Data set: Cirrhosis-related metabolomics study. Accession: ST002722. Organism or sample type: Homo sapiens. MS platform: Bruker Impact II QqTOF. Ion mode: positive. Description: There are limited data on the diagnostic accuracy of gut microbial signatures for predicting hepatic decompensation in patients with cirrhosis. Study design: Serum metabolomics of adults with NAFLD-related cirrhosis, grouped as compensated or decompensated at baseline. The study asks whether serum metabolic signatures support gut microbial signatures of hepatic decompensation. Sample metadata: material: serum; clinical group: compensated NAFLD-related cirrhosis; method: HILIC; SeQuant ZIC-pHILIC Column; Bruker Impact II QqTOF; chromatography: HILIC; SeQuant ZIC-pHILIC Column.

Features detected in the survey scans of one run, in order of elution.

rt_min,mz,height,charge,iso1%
17.57,755.521,7.6e2,-,-
17.57,811.357,6.6e2,-,-
17.57,269.211,6.0e2,-,-
17.57,679.217,5.9e2,-,-
17.57,788.691,4.9e2,-,-
17.62,268.983,2.1e3,-,-
17.62,788.514,2.1e3,-,-
17.62,947.697,1.8e3,-,-
17.62,838.358,1.7e3,-,-
17.62,920.360,1.6e3,3,86
17.62,993.524,1.3e3,2,138
17.62,948.367,9.9e2,-,-
17.62,970.364,9.7e2,3,93
17.62,893.698,7.6e2,-,-
17.62,515.317,7.4e2,-,-
17.62,146.024,7.3e2,-,-
17.62,913.017,7.2e2,-,-
17.62,135.008,4.7e2,-,-
17.62,1003.363,4.2e2,-,-
17.62,268.868,3.8e2,-,-
17.67,952.022,2.4e3,1,70
17.67,893.029,2.0e3,-,-
17.67,186.983,1.9e3,-,-
17.67,721.529,1.4e3,-,-
17.67,866.026,1.0e3,3,88
17.67,165.019,1.0e3,-,-
17.67,943.027,7.7e2,3,117
17.67,119.012,7.4e2,-,-
17.67,514.915,6.6e2,-,-
17.67,843.707,5.3e2,-,-
17.67,201.018,5.0e2,-,-
17.72,911.519,1.5e3,2,122
17.72,788.359,7.2e2,-,-
17.72,543.990,6.4e2,-,-
17.72,515.181,6.1e2,-,-
17.72,714.516,5.8e2,-,-
17.72,872.003,4.5e2,-,-
17.76,919.028,1.7e3,-,-
17.76,749.011,1.2e3,-,-
17.76,283.020,1.0e3,-,-
17.76,915.690,7.6e2,-,-
17.76,447.030,5.5e2,-,-
17.81,829.516,1.8e3,-,-
17.81,870.517,1.4e3,-,-
17.81,811.028,8.3e2,-,-
17.81,783.691,6.2e2,-,-
17.81,781.508,4.8e2,-,-
17.91,822.003,1.3e3,-,-
17.91,707.010,6.9e2,-,-
17.91,175.125,6.0e2,-,-
17.91,658.001,5.5e2,-,-
17.96,728.014,1.7e3,-,-
17.96,810.016,1.7e3,-,-
17.96,699.004,1.2e3,-,-
17.96,557.003,5.8e2,-,-
18.00,721.007,2.4e3,-,-
18.00,687.011,1.9e3,-,-
18.00,762.510,1.0e3,-,-
18.05,941.009,1.9e3,-,-
18.05,926.993,1.6e3,-,-
18.05,687.992,1.5e3,-,-
18.10,874.978,2.2e3,-,-
18.10,584.963,1.3e3,-,-
18.10,736.981,1.2e3,-,-
18.10,956.981,1.2e3,-,-
18.10,748.970,1.1e3,-,-
18.15,860.962,2.0e3,-,-
18.15,352.967,2.0e3,-,-
18.15,890.954,1.1e3,-,-
18.20,808.947,1.9e3,1,35
18.20,502.959,1.5e3,-,-
18.20,682.939,1.3e3,-,-
18.20,846.948,1.1e3,-,-
18.20,666.967,1.1e3,-,-
18.20,616.949,9.7e2,-,-
18.20,972.954,5.1e2,-,-
18.25,712.929,2.3e3,-,-
18.25,188.960,1.8e3,-,-
18.25,764.941,1.1e3,-,-
18.25,780.919,9.4e2,-,-
18.25,824.923,7.7e2,-,-
18.25,892.912,6.4e2,-,-
18.30,794.934,2.0e3,-,-
18.30,534.906,1.6e3,-,-
18.30,368.941,1.6e3,-,-
18.30,742.918,1.4e3,-,-
18.30,600.937,1.3e3,-,-
18.30,810.909,1.1e3,-,-
18.30,580.915,1.1e3,-,-
18.30,796.894,8.0e2,-,-
18.30,758.889,7.6e2,-,-
18.30,288.935,7.4e2,-,-
18.30,140.942,7.0e2,-,-
18.34,564.897,2.1e3,-,-
18.34,496.908,2.0e3,-,-
18.34,518.935,2.0e3,-,-
18.34,660.915,1.6e3,-,-
18.34,106.955,1.4e3,-,-
18.34,616.909,1.3e3,-,-
18.34,698.915,1.2e3,-,-
